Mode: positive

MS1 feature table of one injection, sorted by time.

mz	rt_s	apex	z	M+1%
544.299	208	1.2e1	-	-
111.023	210	2.5e1	-	-
186.959	210	1.6e1	-	-
158.966	210	4.4e1	-	-
128.957	210	2.7e1	-	-
300.198	212	1.5e1	-	-
177.056	212	9.1e0	-	-
102.093	212	2.0e1	-	-
117.094	213	5.7e1	-	-
595.317	213	2.5e1	-	-
530.275	213	1.0e1	-	-
743.217	214	6.0e1	-	-
155.003	214	1.7e1	-	-
109.069	214	1.0e1	-	-
128.953	215	1.5e1	-	-
609.117	216	2.6e1	2	65
603.135	217	4.6e1	-	-
338.552	217	1.8e1	-	-
182.984	217	1.1e1	-	-
695.074	217	1.8e1	-	-
130.162	218	2.9e1	-	-
499.120	218	9.8e0	-	-
328.244	219	9.1e0	-	-
728.217	220	2.9e1	-	-
130.971	221	2.8e1	-	-
718.311	221	1.1e1	-	-
280.089	221	3.9e1	-	-
201.016	221	1.0e1	-	-
147.051	222	4.9e1	-	-
302.221	222	1.8e1	-	-
111.987	222	1.3e1	-	-
616.267	222	3.9e1	-	-
744.222	223	4.7e1	-	-
158.965	223	4.5e1	-	-
745.207	223	1.8e1	-	-
128.959	223	2.5e1	-	-
467.129	224	2.9e1	-	-
420.259	224	2.7e1	-	-
158.008	225	1.4e1	-	-
667.861	226	2.1e1	-	-
